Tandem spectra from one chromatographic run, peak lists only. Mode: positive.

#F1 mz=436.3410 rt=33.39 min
strong (>30%): 391.2898
medium (5-30%): 419.4214 418.3766
weak (<5%): 390.1988 378.3555 355.2315 325.0003 322.9971

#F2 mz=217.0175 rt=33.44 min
strong (>30%): 199.0430 173.0673 155.0460
medium (5-30%): 200.1298 189.1635 161.1923 158.0166 130.0101 129.0707 121.0940 111.0759
weak (<5%): 180.9835 175.1841 147.0896 89.0440

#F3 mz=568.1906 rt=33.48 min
strong (>30%): 519.1909 371.0857
medium (5-30%): 551.4409 550.4175 508.6560
weak (<5%): 536.2639 532.8587 524.0281 518.1498 509.8418 507.8261 483.2873 436.4630 297.0412

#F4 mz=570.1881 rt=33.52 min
strong (>30%): 521.1379
medium (5-30%): 561.8839 553.5560 552.7848 551.7083 527.5272 513.3550 512.5892 509.5096 507.5034 485.5240 482.4280 373.2549 372.2187 371.2764
weak (<5%): 525.6626 511.5911 419.4409

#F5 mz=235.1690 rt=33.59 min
strong (>30%): 217.1913 193.0828 179.0440
medium (5-30%): 207.2274 194.0291 189.1534 177.0389 175.8478 175.0536 173.1279 135.0974 128.9579 123.0211 113.0223 109.0905
weak (<5%): 218.0568 180.1152 157.0064

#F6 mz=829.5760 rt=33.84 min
strong (>30%): 823.4286 816.8491 812.6251 791.5016 790.7099 787.5778 785.6868 771.8043 770.3964 744.9727 742.6840 722.3131 630.7012 629.6529 329.8530
medium (5-30%): 813.7595 786.6121 738.3691

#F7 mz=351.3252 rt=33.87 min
strong (>30%): 351.3215 333.3134 207.1750 183.1374 165.1270 151.1478 137.1322 123.1163 111.1166 109.1007 97.1006 95.0850
medium (5-30%): 249.2212 179.1790 179.1423 165.1637 141.0908 113.0593

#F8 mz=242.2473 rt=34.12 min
strong (>30%): 225.1381 224.1502
medium (5-30%): 226.1794 206.2459 201.1124 200.1405 199.1144 197.1186 187.0454 183.1490 182.1082 179.0081 175.1074 171.0776 155.1685 151.9944 151.1962 145.1256

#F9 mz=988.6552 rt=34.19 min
strong (>30%): 713.5334 513.4141 313.2329
medium (5-30%): 841.6183 401.2663 255.1674
weak (<5%): 971.7175 641.5687 601.3756 512.5854

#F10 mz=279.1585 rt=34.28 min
strong (>30%): 261.1230 205.0309 148.9987
medium (5-30%): 263.2667 262.1626 243.2078 237.2352 233.1157 219.2181 204.0300 166.9594
weak (<5%): 251.1200 245.1439 244.1985 223.1400 209.1538 175.0884 151.1846

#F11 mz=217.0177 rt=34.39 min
strong (>30%): 199.0953 172.9764 157.1178 155.0543
medium (5-30%): 189.1849 181.0986 175.1204 158.9743 158.0939 133.1611 129.9593 114.0930 111.0648
weak (<5%): 161.0787 147.1011 129.0643 119.0837 115.0203

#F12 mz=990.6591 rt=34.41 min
strong (>30%): 715.5280 714.5490 713.5690 515.3544 514.5004 513.5240 314.2660 313.2422
medium (5-30%): 973.2162 972.4579 905.8878 843.6568 716.1556 512.7910 403.2839 402.2922 315.2827 255.1181

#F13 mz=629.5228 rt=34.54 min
strong (>30%): 629.5157 517.3958
medium (5-30%): 543.4604 475.3981 431.3358
weak (<5%): 614.4960 557.4884 555.4515 500.4083 487.3986 480.2796 461.3344 363.2729 319.0382 223.2541 128.9532

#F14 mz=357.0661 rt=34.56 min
strong (>30%): 357.0668
medium (5-30%): 287.0062 268.9952
weak (<5%): 338.3706 326.8520 316.8587 286.0092 285.0096 270.2996 267.9965 266.9989 207.1158 186.1875 142.9821 128.9537

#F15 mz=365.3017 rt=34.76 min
strong (>30%): 365.3033
medium (5-30%): 123.1167
weak (<5%): 347.3079 329.3221 246.3071 118.9014 96.9379

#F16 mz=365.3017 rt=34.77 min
strong (>30%): 347.3144
medium (5-30%): 348.2984 329.3741 323.1384 321.2389 311.2699 309.2808 307.2126 306.1881 305.1851 283.3055 281.2085 280.3519 239.1715 225.1614 211.0862 203.0163 109.0696

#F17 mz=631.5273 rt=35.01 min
strong (>30%): 631.5270
medium (5-30%): 519.4014 518.3990 476.4008 433.3420 432.3389
weak (<5%): 616.5076 558.4792 545.4663 544.4644 517.3954 489.4003 488.4022 477.4047 475.3966 462.3368 431.3351 365.2835

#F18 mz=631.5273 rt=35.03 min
strong (>30%): 519.4833 518.4838
medium (5-30%): 545.5278 544.5431 517.5273 489.5053 488.5844 476.4628 433.4091 432.4102
weak (<5%): 601.6717 520.5997 477.5394 475.5790 463.3907 462.3988 431.3904 334.3310

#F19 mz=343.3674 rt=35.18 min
strong (>30%): 325.3180
medium (5-30%): 340.2331 326.3618 301.1572 297.2945 287.2050 281.3219 269.0436 265.1505 263.1951 259.2809 241.0703 232.1413 231.1917 217.2654 203.1993 160.1689 128.9096

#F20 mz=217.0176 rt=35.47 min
strong (>30%): 199.0847 173.0872 157.0658 155.0433
medium (5-30%): 200.0024 187.9240 175.1355 161.1454 158.0771 142.8701 128.8725 118.8915 111.1409
weak (<5%): 202.1062 176.0140

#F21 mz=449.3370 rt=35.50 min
strong (>30%): 432.2791 431.4417
medium (5-30%): 433.1870 417.2995 413.2978 389.4536 377.3538 373.4252 364.9344 361.3957 319.2984 311.1520 309.2097 305.0318 291.2147 239.1550 151.0573 123.0309

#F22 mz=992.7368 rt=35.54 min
strong (>30%): 645.5125 627.5101 535.4471 351.2512 295.1828 277.1528
medium (5-30%): 975.7955 921.6694 829.7318 811.7107 793.7265 663.5510 533.3822 517.3467 515.3523 489.4048 369.2967 333.2201

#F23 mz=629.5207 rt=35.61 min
strong (>30%): 629.5186 517.3961 475.3982 431.3357
medium (5-30%): 557.4813 543.4608 487.3995 461.3311 388.2816 363.2723 128.9533
weak (<5%): 626.1377 614.5121 395.8019 374.6806 284.2679 216.0056 140.1075

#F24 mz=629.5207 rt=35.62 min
strong (>30%): 517.4167
medium (5-30%): 612.5547 543.5230 518.4203 487.4815 461.4309 431.3755
weak (<5%): 611.4566 573.3939 571.5652 570.4708 544.6255 476.4471 475.4541 432.3990 390.3253 364.4047

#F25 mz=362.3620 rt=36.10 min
strong (>30%): 345.2942 344.3080 307.1975
medium (5-30%): 320.9080 317.1722 305.2902 302.3690 299.0991 281.0044 280.2141 278.2302 277.1398 270.3052 250.1340 240.2596 235.1738 193.1853 179.2270

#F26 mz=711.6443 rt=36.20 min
strong (>30%): 694.6041 693.5251 683.4179 653.3192 651.4476 627.2995 626.2182 591.3500 369.0109 290.9453
medium (5-30%): 648.3630 599.6799 571.3696 550.2424 540.6159 297.3456 241.2200 181.1177

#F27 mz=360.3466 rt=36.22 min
strong (>30%): 343.3405 342.3657 275.1118
medium (5-30%): 351.9132 344.3063 320.2430 304.2487 302.2769 272.1438 224.1364 217.1708 207.0385 205.0873 193.1623 190.1230 176.1109 149.0504 136.0555

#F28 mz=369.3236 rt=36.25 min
strong (>30%): 351.3145
medium (5-30%): 352.3130 333.3887 324.3688 309.2317 281.1807
weak (<5%): 341.2358 328.2047 327.2837 310.2487 307.1091 295.3310 285.1863 243.1768 227.1424 137.1190 111.0286 109.1284

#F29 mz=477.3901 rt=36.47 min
strong (>30%): 459.4679 300.2938
medium (5-30%): 460.3252 435.3659 433.9911 421.3921 419.2632 417.3280 413.4119 392.2341 375.8322
weak (<5%): 359.2693

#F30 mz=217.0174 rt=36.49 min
strong (>30%): 199.0740 173.1278 157.0322 155.0217
medium (5-30%): 199.9438 175.8708 175.1626 159.1061 158.0051 130.0066 129.0550 111.1187
weak (<5%): 190.1657 189.1237 149.1071 133.0862 117.0571 81.0854

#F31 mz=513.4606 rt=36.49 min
strong (>30%): 458.2790 402.2179
medium (5-30%): 465.1526 342.4058 331.0216 307.2204 252.1149 168.2000 156.0463 128.9533 116.0579

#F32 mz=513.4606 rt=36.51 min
strong (>30%): 496.4485 458.3136
medium (5-30%): 505.1840 495.4582 483.2666 472.3641 468.8254 457.4839 455.2600 440.1004 429.2998 423.4086 402.3338 383.2449 367.2157 311.3209 283.2091 240.1589

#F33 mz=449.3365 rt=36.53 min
strong (>30%): 431.4341 389.4163
medium (5-30%): 438.7212 433.2189 432.4529 413.4148 403.4166 393.1830 391.4319 377.4178 375.4441 347.2440 337.3084 309.2061 289.2164 233.1879 193.1774 140.9814

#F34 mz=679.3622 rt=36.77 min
strong (>30%): 662.6052 661.6036 621.5839 594.0082
medium (5-30%): 660.5690 650.2119 647.4620 644.4499 622.5070 619.6705 616.5402 607.4474 594.8270 580.2032 557.5479 461.4330 427.3615 185.1447

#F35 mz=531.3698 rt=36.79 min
strong (>30%): 513.4939
medium (5-30%): 514.5168 504.9350 496.7509 495.9124 488.2607 487.1248 475.5425 473.2060 471.7688 465.2477 457.3046 455.3491 453.3806 446.0420 401.3013 237.2220 175.1575

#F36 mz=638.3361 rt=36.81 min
strong (>30%): 621.2865 582.2778
medium (5-30%): 581.3141

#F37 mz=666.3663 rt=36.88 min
strong (>30%): 621.3088 509.1845
medium (5-30%): 565.2471 453.1222 433.1535 335.1767 279.1139 271.2053
weak (<5%): 223.0515 215.1427

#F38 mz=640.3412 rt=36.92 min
strong (>30%): 623.4287
medium (5-30%): 622.5168 584.3970
weak (<5%): 583.4110 559.3690 434.4224

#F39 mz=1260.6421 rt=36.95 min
strong (>30%): 951.1454 950.5283
medium (5-30%): 1201.0264 1185.4655 1182.7966 1172.0438 961.5823
weak (<5%): 1054.6105

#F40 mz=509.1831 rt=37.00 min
strong (>30%): 454.1309 453.1928
medium (5-30%): 279.1208 223.0238
weak (<5%): 398.1008 397.0936 280.1098 224.0084

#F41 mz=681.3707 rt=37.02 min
strong (>30%): 621.3705
medium (5-30%): 663.4520 622.4523 184.0390
weak (<5%): 673.3008 623.3881 619.9551 599.4317

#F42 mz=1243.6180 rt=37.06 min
strong (>30%): 623.3521 622.3770 621.3478
medium (5-30%): 566.4160
weak (<5%): 567.3557 511.1606 509.1950

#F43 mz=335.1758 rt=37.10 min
strong (>30%): 279.1205 243.1646
medium (5-30%): 281.1712 277.1693 271.2227 223.0435 215.1318 213.1927
weak (<5%): 255.2283 205.1226 193.0826

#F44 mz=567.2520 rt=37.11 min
strong (>30%): 567.2530 511.1903 455.1279 224.0548 223.0515
medium (5-30%): 510.1876 454.1245 378.0938 377.0906 337.1829 281.1196 280.1173 279.1137 273.2115 272.2085 271.2050 216.1460 215.1425

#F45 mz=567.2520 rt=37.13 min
strong (>30%): 511.2082
medium (5-30%): 510.2373 337.1649 336.1592
weak (<5%): 455.1097 454.1321 335.1375 280.1650 279.0597 273.1796 272.1546 271.1955 215.1408

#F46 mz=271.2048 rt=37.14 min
strong (>30%): 215.1223 159.0491
weak (<5%): 253.2732 121.0623

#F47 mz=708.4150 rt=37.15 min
strong (>30%): 621.3752
medium (5-30%): 700.0771 691.5446 690.5521 652.3863 648.3044 622.3729 567.5170 523.6165 364.2579 184.0231
weak (<5%): 673.6909 664.3714 631.6227 623.2157 461.4436 451.4005 390.3954

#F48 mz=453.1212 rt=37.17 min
strong (>30%): 453.1241 397.0357
medium (5-30%): 279.1000 223.0126
weak (<5%): 241.0190

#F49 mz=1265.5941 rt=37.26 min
strong (>30%): 645.4026 644.4180 643.4175

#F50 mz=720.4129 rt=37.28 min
strong (>30%): 621.3470
medium (5-30%): 184.0320
weak (<5%): 703.5785 702.6038 660.4230 605.6526

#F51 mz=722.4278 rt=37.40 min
strong (>30%): 705.4897 704.4821 623.4133 622.5317
medium (5-30%): 695.9147 677.5648 666.4089 662.6104 661.7997 659.5276 638.1301 637.0251 621.3876 576.6074 560.5035 496.4080 468.4573 184.0444

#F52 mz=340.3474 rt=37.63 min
strong (>30%): 323.3395 305.3322
medium (5-30%): 322.3710
weak (<5%): 303.3097 284.2961 270.2556 256.2227 255.2386 242.2215 241.2213 227.1756 214.2466

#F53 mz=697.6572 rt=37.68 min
strong (>30%): 599.6088 369.1974
medium (5-30%): 681.4541 680.5343 679.7064 655.4178 639.4848 637.6722 635.5793 612.1478 600.6709 577.4825 536.4785 518.5799 360.3824 340.0428 295.2035 221.0364

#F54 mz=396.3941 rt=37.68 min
strong (>30%): 223.0515
medium (5-30%): 378.3700 350.2993 284.3303 241.0621 205.0387 195.0570 175.0151 159.0800 147.0203 128.9532
weak (<5%): 375.0940 354.3500 186.0230 155.0477 141.0690

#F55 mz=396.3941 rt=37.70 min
strong (>30%): 379.4099 378.3439 223.0970
medium (5-30%): 368.4564 366.4270 360.3938 352.1816 350.4216 340.7919 338.3564 336.3157 325.1950 306.3328 285.1949 284.3155 283.2487 267.2582 250.2506

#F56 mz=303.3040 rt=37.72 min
strong (>30%): 247.2159 233.2821 221.1784 219.1570 205.1307 191.0979 177.0977 163.0724 149.0749 135.0113 121.0302
medium (5-30%): 261.2236 207.1507 137.0197 123.0388 109.0322 95.0134 81.0153

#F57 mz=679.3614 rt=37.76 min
strong (>30%): 662.5809 661.5756 660.8161
medium (5-30%): 643.6920 622.8263 621.5157 620.8639 619.5948 604.6683 594.5373 585.1534 570.0620 533.8292 478.5382 340.4236 332.9423 329.0566 259.2573

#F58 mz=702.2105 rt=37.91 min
strong (>30%): 684.5303 667.1461 445.1425 429.0837 371.1023
medium (5-30%): 685.4479 665.9253 644.2881 642.6196 639.3985 599.3129 503.4559 484.3344 355.1390 297.0925 284.3058 281.1573 223.0953

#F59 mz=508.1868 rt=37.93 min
strong (>30%): 459.1433
medium (5-30%): 490.4458 453.1904 237.0065
weak (<5%): 489.5002 311.1244

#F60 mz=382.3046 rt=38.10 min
strong (>30%): 382.3044
medium (5-30%): 284.3304
weak (<5%): 364.3551 354.3755 276.2871 225.1728 224.9385 217.2772 207.0528 195.2161 177.8222 161.7977 135.9435 99.0435

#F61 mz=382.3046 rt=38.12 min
strong (>30%): 364.4203 284.3061
medium (5-30%): 365.4174 354.3866 346.4047 323.3830 322.1810 272.2470 209.0308
weak (<5%): 347.3607 340.3042 324.2863 310.3735 286.0089 268.2997 258.2064 149.0765 94.8585

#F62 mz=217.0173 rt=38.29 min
strong (>30%): 199.0764 173.0388 157.0655 154.9669
medium (5-30%): 200.1523 175.9773 175.0915 161.1773 129.0925 115.0072 114.1448 111.0627 83.0533
weak (<5%): 189.1157 171.0864 130.0155 127.9530 117.0188

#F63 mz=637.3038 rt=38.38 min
strong (>30%): 581.2421
medium (5-30%): 637.3052 525.1796 393.0857

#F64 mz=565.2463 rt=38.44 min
strong (>30%): 509.2350
medium (5-30%): 548.5125 547.4407 510.1195 505.3896 453.2529 335.2427 271.1986
weak (<5%): 533.5242 507.5302 491.3335 480.8745 479.9564 431.3714 371.2113 279.1915 241.2125 215.1375

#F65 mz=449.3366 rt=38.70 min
strong (>30%): 439.2706 429.4023 393.0871 333.9333 282.6883 181.8720 154.8375 152.8526 128.9530 123.1160 109.1018 95.0846

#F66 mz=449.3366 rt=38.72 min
strong (>30%): 432.4081 431.5037 393.2309
medium (5-30%): 433.3322 413.4931 403.4006 394.1813 391.3103 390.2547 389.3001 386.6723 365.1705 309.2478 305.3296 290.2142 109.0601
weak (<5%): 407.4202 323.3553

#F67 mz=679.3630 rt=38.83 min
strong (>30%): 662.6072 661.6156 621.5598 595.5302 594.0576
medium (5-30%): 670.3375 637.0533 623.3503 620.8275 619.3467 514.9940 497.5141 496.7429 391.2852 389.2821 380.9273 337.1769 265.1752

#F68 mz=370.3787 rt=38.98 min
strong (>30%): 352.3568 195.0357 116.9676
medium (5-30%): 268.9500 128.9533
weak (<5%): 331.3275 290.8120 287.0497 128.1055 102.0610

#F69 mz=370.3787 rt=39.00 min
strong (>30%): 352.3531
medium (5-30%): 355.0992 353.3103 328.9753
weak (<5%): 334.3371 325.3791 311.1963 310.2419

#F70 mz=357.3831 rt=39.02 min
strong (>30%): 339.3638 325.0770 310.2259 296.3570 272.0867 193.2335
medium (5-30%): 299.8095 299.1534 283.2414 281.2455 273.0384 271.0334 265.1331 255.1791 245.1326 228.1482 226.7920 214.1862

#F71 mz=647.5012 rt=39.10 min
strong (>30%): 361.2544
medium (5-30%): 629.5205 336.3838 335.3739 334.4162 269.2458 203.1667
weak (<5%): 639.1571 630.6893 603.9311 555.5774 343.3716 287.2403 271.2877 215.1610 213.1510 184.0990 171.1074

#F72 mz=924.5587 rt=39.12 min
strong (>30%): 906.6936 839.5803 838.7036 664.6526
medium (5-30%): 916.4244 896.3589 880.0740 866.3653 852.4211 840.4884 837.3013 824.7877 763.5487 753.2681 665.7043 647.5912 643.4930 640.8368

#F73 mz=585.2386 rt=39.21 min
strong (>30%): 568.1478
medium (5-30%): 566.7991 339.9941 211.0779

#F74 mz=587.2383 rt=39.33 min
strong (>30%): 570.0936
medium (5-30%): 568.8585 342.0580 211.1401
weak (<5%): 570.8016 567.5666 551.7404 527.2319 341.0854 339.8981 213.2003 212.2251

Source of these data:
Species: Homo sapiens
Acquired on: LTQ Orbitrap Velos
Preparation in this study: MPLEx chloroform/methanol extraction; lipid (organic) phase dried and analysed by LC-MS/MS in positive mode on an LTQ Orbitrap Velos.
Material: Calu-3 2B4 cells
Method: lipidomics, positive mode
Time: 24 hours
Treatment: MERS-CoV expressing RFP infection
Dataset: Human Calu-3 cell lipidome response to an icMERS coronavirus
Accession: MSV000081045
